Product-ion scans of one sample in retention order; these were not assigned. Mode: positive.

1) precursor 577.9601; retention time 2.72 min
[127.0863,1.00]; [129.1017,0.17]; [155.0826,0.59]
[252.1067,0.20]; [252.1316,0.19]; [269.1607,0.22]
[390.2151,0.25]; [438.7393,0.26]; [487.2744,0.34]
[508.2581,0.22]

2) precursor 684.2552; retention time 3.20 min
[133.0599,0.62]; [136.0746,0.59]; [148.0577,0.35]
[248.0886,0.36]; [249.1598,0.40]; [277.1562,1.00]
[279.0955,0.43]; [411.1502,0.73]; [440.2181,0.42]
[555.2404,0.53]

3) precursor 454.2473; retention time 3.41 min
[102.0561,0.20]; [227.1013,0.25]; [229.1527,1.00]
[244.1297,0.28]; [307.1809,0.18]; [309.1552,0.19]
[311.1472,0.17]; [325.1792,0.25]; [355.1600,0.18]
[395.0795,0.17]

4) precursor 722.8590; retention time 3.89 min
[155.0355,0.14]; [168.0629,0.15]; [229.1527,1.00]
[230.1599,0.30]; [231.1640,0.17]; [239.1230,0.15]
[397.1868,0.15]; [582.5500,0.14]; [621.3289,0.14]
[666.2859,0.16]

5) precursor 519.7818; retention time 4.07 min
[86.0943,0.25]; [136.0776,0.17]; [141.0673,0.15]
[207.1503,0.16]; [215.1505,0.30]; [316.1679,0.19]
[337.1048,1.00]; [338.1092,0.25]; [340.1805,0.17]
[396.0942,0.16]

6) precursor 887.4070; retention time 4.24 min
[229.1532,1.00]; [230.1570,0.28]; [276.0877,0.17]
[327.1770,0.15]; [355.1559,0.36]; [358.2251,0.12]
[583.3039,0.34]; [645.8206,0.14]; [780.9069,0.14]
[847.5732,0.18]

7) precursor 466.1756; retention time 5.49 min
[102.0829,0.14]; [123.1117,0.13]; [163.0149,0.22]
[164.0131,0.14]; [173.1100,0.13]; [239.0429,0.19]
[337.0244,0.90]; [338.0259,0.21]; [393.0851,1.00]
[394.0861,0.35]

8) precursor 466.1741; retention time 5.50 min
[175.0167,0.13]; [176.0201,0.12]; [337.0240,0.64]
[355.0247,0.17]; [362.8225,0.13]; [393.0844,1.00]
[394.0882,0.17]; [395.0960,0.17]; [411.0958,0.17]
[449.1414,0.15]

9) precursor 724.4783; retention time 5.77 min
[135.0053,0.07]; [182.0631,0.07]; [184.0712,0.12]
[197.1146,0.06]; [225.9316,0.07]; [245.2666,0.07]
[310.2698,0.09]; [437.1928,1.00]; [438.1949,0.28]
[439.1935,0.08]

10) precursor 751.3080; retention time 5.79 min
[120.0799,0.16]; [185.0744,0.18]; [337.1048,0.51]
[338.1050,0.23]; [362.9281,0.14]; [390.2164,0.13]
[437.1931,1.00]; [438.1958,0.30]; [446.2891,0.13]
[465.2629,0.13]

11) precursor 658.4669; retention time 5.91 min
[151.9666,0.07]; [224.1336,0.08]; [244.2634,1.00]
[244.3010,0.08]; [245.2650,0.14]; [337.0926,0.07]
[437.1934,0.31]; [438.1937,0.11]; [460.1577,0.09]
[512.0684,0.07]

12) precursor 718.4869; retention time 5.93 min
[161.0251,0.04]; [184.0714,0.13]; [256.2602,0.05]
[304.1872,0.04]; [304.2832,1.00]; [305.2895,0.25]
[306.2883,0.03]; [437.1932,0.13]; [438.1846,0.04]
[560.9556,0.03]

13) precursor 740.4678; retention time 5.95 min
[135.0023,0.21]; [179.9718,0.14]; [184.0858,0.13]
[326.2646,0.38]; [413.2925,0.13]; [437.1918,1.00]
[438.1898,0.43]; [439.2103,0.18]; [515.2758,0.13]
[602.5384,0.14]

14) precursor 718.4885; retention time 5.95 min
[86.1131,0.07]; [184.0718,0.27]; [304.2850,1.00]
[305.2857,0.25]; [326.2676,0.07]; [351.2607,0.07]
[354.3300,0.07]; [437.1982,0.25]; [437.2475,0.08]
[438.1978,0.14]

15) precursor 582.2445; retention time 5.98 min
[141.0706,0.11]; [168.0731,0.13]; [171.0500,0.12]
[179.1381,0.10]; [303.1231,0.14]; [341.1122,0.15]
[354.1172,0.11]; [409.1750,0.18]; [437.1934,1.00]
[438.2014,0.26]

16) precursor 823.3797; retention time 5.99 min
[208.0094,0.02]; [387.1939,0.02]; [409.1767,0.11]
[410.1783,0.05]; [435.1017,0.02]; [437.1923,1.00]
[437.2959,0.02]; [438.1961,0.26]; [438.2796,0.02]
[439.1992,0.06]

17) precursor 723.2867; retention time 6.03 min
[135.0100,0.15]; [184.0709,0.44]; [306.9848,0.16]
[337.1031,1.00]; [337.2422,0.14]; [338.1042,0.24]
[409.1813,0.32]; [437.1915,0.28]; [437.2290,0.23]
[438.1949,0.15]

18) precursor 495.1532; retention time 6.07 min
[134.1061,0.10]; [159.0711,0.13]; [175.0324,0.12]
[273.1065,0.11]; [303.1169,0.15]; [407.1287,0.11]
[436.7950,0.12]; [437.1927,1.00]; [438.1962,0.53]
[493.0490,0.10]

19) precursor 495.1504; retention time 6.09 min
[96.0916,0.09]; [109.1048,0.09]; [184.0777,0.10]
[267.7192,0.09]; [295.9266,0.12]; [303.1249,0.17]
[303.2000,0.11]; [311.2532,0.10]; [437.1937,1.00]
[438.1969,0.31]

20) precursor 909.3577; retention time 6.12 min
[311.2598,0.10]; [436.1891,0.06]; [437.1950,1.00]
[438.1960,0.30]; [439.2016,0.07]; [491.1331,0.09]
[495.1527,0.20]; [497.1447,0.10]; [499.1645,0.10]
[500.1642,0.06]

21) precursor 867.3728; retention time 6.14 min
[313.0477,0.01]; [437.1962,0.02]; [452.3879,0.01]
[453.1678,1.00]; [454.1699,0.24]; [454.2587,0.02]
[455.0598,0.02]; [455.1690,0.12]; [456.1628,0.02]
[605.5469,0.02]

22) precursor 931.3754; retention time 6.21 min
[86.0965,0.07]; [332.9153,0.06]; [397.4398,0.07]
[437.1945,0.15]; [441.2765,0.06]; [495.1870,0.07]
[495.2271,0.07]; [511.2899,0.07]; [517.1707,1.00]
[518.1783,0.29]

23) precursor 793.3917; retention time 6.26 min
[184.0766,0.14]; [283.2017,0.10]; [339.2935,0.13]
[437.1930,1.00]; [438.2019,0.26]; [517.1754,0.10]
[587.5649,0.10]; [605.5472,0.23]; [606.5533,0.10]
[607.5631,0.17]

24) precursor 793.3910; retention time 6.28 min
[184.0724,0.10]; [222.9714,0.08]; [255.1081,0.09]
[379.2006,0.12]; [383.2478,0.09]; [437.1929,1.00]
[438.1984,0.19]; [439.2080,0.10]; [605.5538,0.26]
[606.5438,0.10]

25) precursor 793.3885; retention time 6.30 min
[121.0994,0.06]; [133.0858,0.07]; [184.0745,0.12]
[376.9870,0.06]; [379.1869,0.09]; [388.7767,0.06]
[437.1933,1.00]; [438.1969,0.25]; [439.2033,0.08]
[605.5520,0.14]

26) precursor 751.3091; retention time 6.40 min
[184.0726,0.35]; [186.0749,0.09]; [335.2189,0.08]
[337.1043,1.00]; [338.1048,0.08]; [339.2558,0.09]
[437.1940,1.00]; [438.1957,0.28]; [439.2045,0.08]
[748.6160,0.06]

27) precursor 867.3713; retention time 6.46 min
[184.0696,0.13]; [192.9669,0.10]; [373.2754,0.11]
[437.1936,0.18]; [451.2093,0.30]; [451.2627,0.13]
[452.2726,0.13]; [453.1667,1.00]; [454.1678,0.32]
[455.1669,0.22]

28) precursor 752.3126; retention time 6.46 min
[166.8587,0.08]; [184.0763,0.14]; [185.0743,0.07]
[315.0443,0.08]; [337.1022,0.63]; [338.1078,0.23]
[437.1923,1.00]; [438.1951,0.20]; [439.1953,0.15]
[748.5913,0.08]

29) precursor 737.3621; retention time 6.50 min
[141.8367,0.08]; [323.1588,1.00]; [323.2210,0.14]
[324.1625,0.14]; [324.2523,0.12]; [431.0724,0.08]
[437.1945,0.87]; [438.2000,0.21]; [459.1735,0.10]
[676.2969,0.12]

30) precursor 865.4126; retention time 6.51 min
[390.1582,0.12]; [393.1654,0.13]; [437.1953,0.17]
[451.2085,1.00]; [452.2115,0.45]; [453.1666,0.87]
[453.2214,0.13]; [454.1686,0.13]; [454.2185,0.11]
[455.3096,0.11]

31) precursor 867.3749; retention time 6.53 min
[437.1999,0.23]; [450.3310,0.12]; [451.1513,0.13]
[451.2094,0.80]; [452.2087,0.50]; [453.1662,1.00]
[453.2255,0.12]; [454.1740,0.31]; [456.1656,0.21]
[605.5344,0.12]

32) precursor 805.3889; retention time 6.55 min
[104.1095,0.16]; [109.9080,0.15]; [184.0714,0.18]
[211.1349,0.15]; [391.1857,0.66]; [393.2000,0.86]
[437.1952,1.00]; [438.1974,0.21]; [439.1962,0.16]
[748.5690,0.16]

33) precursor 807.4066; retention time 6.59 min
[184.0739,0.47]; [391.1879,0.10]; [393.2016,0.09]
[394.2166,0.07]; [437.1920,1.00]; [437.3655,0.06]
[438.1973,0.26]; [438.2378,0.07]; [439.1949,0.16]
[440.2137,0.08]

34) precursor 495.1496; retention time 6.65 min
[86.1077,0.14]; [184.0720,0.43]; [185.0719,0.16]
[294.9497,0.14]; [303.1172,0.14]; [337.0245,0.17]
[393.0909,0.15]; [395.0898,0.13]; [437.1956,1.00]
[438.1960,0.18]

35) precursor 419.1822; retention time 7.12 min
[120.0889,0.18]; [120.9728,0.10]; [135.0033,0.12]
[187.1031,0.11]; [228.1817,0.11]; [285.1132,0.11]
[321.1440,0.12]; [361.1626,0.12]; [394.7227,0.13]
[419.1807,1.00]

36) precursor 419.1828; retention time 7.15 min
[80.9498,0.13]; [123.0809,0.12]; [135.1188,0.13]
[152.9904,0.11]; [168.0864,0.12]; [180.9949,0.12]
[256.9088,0.12]; [258.0411,0.12]; [322.3770,0.11]
[419.1847,1.00]

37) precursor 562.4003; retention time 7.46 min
[175.0615,0.14]; [199.9973,0.12]; [334.1030,0.12]
[364.8856,0.15]; [367.0304,0.13]; [397.2898,0.13]
[418.2099,0.13]; [419.1817,0.39]; [437.0654,0.13]
[562.3972,1.00]

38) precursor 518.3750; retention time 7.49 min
[91.0540,0.21]; [117.0906,0.15]; [135.0037,0.16]
[140.0830,0.16]; [163.0445,0.13]; [190.1662,0.14]
[234.1962,0.18]; [337.1035,0.15]; [516.5043,0.22]
[518.3743,1.00]

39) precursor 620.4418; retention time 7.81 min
[89.0583,0.11]; [155.1197,0.09]; [179.1116,0.10]
[204.9788,0.10]; [214.0740,0.09]; [353.1232,0.09]
[378.1776,0.08]; [507.0253,0.12]; [507.7597,0.08]
[620.4403,1.00]

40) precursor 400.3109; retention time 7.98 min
[185.0880,0.19]; [217.1051,0.35]; [234.8843,0.13]
[266.0307,0.13]; [357.2213,0.15]; [358.6730,0.14]
[371.2467,0.16]; [372.0745,0.15]; [398.0706,0.20]
[400.3093,1.00]

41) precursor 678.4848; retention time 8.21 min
[135.0122,0.34]; [142.1136,0.32]; [146.9867,0.30]
[184.0696,0.27]; [295.1643,0.33]; [309.1339,0.28]
[319.0475,0.25]; [344.2949,0.29]; [490.3596,0.31]
[678.4912,1.00]

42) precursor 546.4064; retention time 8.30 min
[168.0654,0.14]; [181.1177,0.12]; [231.7810,0.11]
[256.0935,0.12]; [303.7579,0.12]; [345.9093,0.14]
[359.8714,0.15]; [467.0663,0.15]; [544.4778,0.12]
[546.4031,1.00]

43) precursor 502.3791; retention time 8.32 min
[138.1673,0.12]; [176.1150,0.09]; [236.9666,0.08]
[246.9383,0.09]; [255.1271,0.11]; [301.0647,0.09]
[306.1589,0.10]; [333.7068,0.08]; [500.7905,0.10]
[502.3791,1.00]

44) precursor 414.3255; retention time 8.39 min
[119.0801,0.20]; [124.9936,0.23]; [166.9410,0.25]
[207.1357,0.18]; [218.1122,0.25]; [229.9836,0.24]
[310.2221,0.26]; [313.0752,0.22]; [401.7277,0.25]
[414.3266,1.00]

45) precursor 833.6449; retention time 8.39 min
[86.0977,0.15]; [184.0720,1.00]; [185.0699,0.18]
[649.5171,0.14]; [650.5816,0.26]; [709.5179,0.27]
[771.5065,0.16]; [774.6310,0.16]; [775.5797,0.24]
[833.6454,0.31]

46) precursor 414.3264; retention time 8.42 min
[86.0949,0.27]; [116.9833,0.31]; [145.0150,0.23]
[147.1221,0.28]; [163.0092,0.24]; [167.0440,0.38]
[183.1973,0.24]; [213.1008,0.34]; [375.2762,0.27]
[414.3217,1.00]

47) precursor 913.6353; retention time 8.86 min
[184.0720,0.24]; [283.0155,0.28]; [585.5147,0.20]
[655.5851,0.23]; [710.5141,0.38]; [768.5822,1.00]
[769.5821,0.54]; [770.5759,0.19]; [782.5599,0.33]
[795.5993,0.25]

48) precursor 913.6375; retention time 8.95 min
[184.0693,0.35]; [283.0181,0.21]; [324.9984,0.20]
[573.4855,0.21]; [632.3632,0.15]; [656.5503,0.16]
[709.5110,0.34]; [768.5828,1.00]; [769.5920,0.39]
[783.5729,0.21]

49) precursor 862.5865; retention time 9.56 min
[108.0876,0.16]; [184.0734,1.00]; [205.1064,0.14]
[208.0005,0.32]; [269.0022,0.14]; [322.0194,0.15]
[782.5627,0.17]; [794.6008,0.38]; [795.6058,0.16]
[803.5556,0.22]

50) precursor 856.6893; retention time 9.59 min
[146.9852,0.19]; [184.0208,0.12]; [184.0734,1.00]
[231.0667,0.12]; [283.0157,0.20]; [305.9802,0.40]
[726.5239,0.12]; [736.5303,0.13]; [798.6571,0.12]
[854.6809,0.17]

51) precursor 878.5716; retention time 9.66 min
[184.0739,1.00]; [268.0122,0.20]; [305.9839,0.44]
[341.9534,0.13]; [363.2505,0.13]; [603.5336,0.15]
[756.5569,0.13]; [807.5594,0.28]; [809.5998,0.14]
[876.6680,0.20]

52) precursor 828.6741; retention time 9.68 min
[146.9843,0.10]; [184.0733,1.00]; [646.4670,0.06]
[709.5049,0.09]; [756.5433,0.08]; [757.5519,0.08]
[768.5709,0.10]; [772.6140,0.09]; [773.6118,0.09]
[774.5895,0.10]

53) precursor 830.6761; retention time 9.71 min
[109.1005,0.09]; [146.9859,0.12]; [164.0064,0.13]
[184.0738,1.00]; [185.0761,0.17]; [361.2838,0.12]
[772.6222,0.17]; [773.6260,0.11]; [774.5757,0.10]
[775.5821,0.11]

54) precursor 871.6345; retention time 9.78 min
[86.0979,0.23]; [184.0733,1.00]; [268.0057,0.19]
[305.9825,0.35]; [320.8726,0.20]; [746.6121,0.36]
[811.5568,0.20]; [812.5686,0.25]; [813.5851,0.22]
[871.6362,0.20]

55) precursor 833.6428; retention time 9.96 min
[184.0725,1.00]; [207.9917,0.18]; [650.5850,0.26]
[651.5400,0.12]; [651.5947,0.20]; [747.4828,0.18]
[768.5866,0.13]; [772.4870,0.14]; [774.5779,0.13]
[833.6359,0.25]

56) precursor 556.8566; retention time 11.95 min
[80.9485,0.61]; [133.9910,0.63]; [150.9757,0.74]
[176.0702,0.76]; [216.9195,1.00]; [226.9509,1.00]
[254.0550,0.59]; [270.9622,0.59]; [451.0182,0.64]
[554.3494,0.61]

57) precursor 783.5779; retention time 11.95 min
[86.0967,0.14]; [184.0723,1.00]; [185.0764,0.23]
[226.9509,0.16]; [261.1379,0.12]; [267.0075,0.12]
[640.5814,0.12]; [723.5104,0.21]; [780.5507,0.14]
[783.5726,0.14]

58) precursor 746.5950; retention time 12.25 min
[84.0866,0.09]; [104.1272,0.09]; [173.0231,0.09]
[184.0728,1.00]; [187.1104,0.09]; [495.0092,0.09]
[603.5284,0.11]; [604.5182,0.13]; [746.5913,0.20]
[746.5996,0.09]

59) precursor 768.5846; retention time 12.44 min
[184.0723,1.00]; [216.9239,0.24]; [226.9540,0.16]
[358.9552,0.11]; [430.9109,0.12]; [563.5270,0.13]
[709.5211,0.17]; [710.5151,0.12]; [711.5082,0.11]
[768.5817,0.15]

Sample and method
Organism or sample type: Homo sapiens
MS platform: maXis
Method: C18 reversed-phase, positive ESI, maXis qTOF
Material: mouth rinse
Data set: Cross Sectional CF Sputum Samples
Keywords: cystic fibrosis, sputum
MassIVE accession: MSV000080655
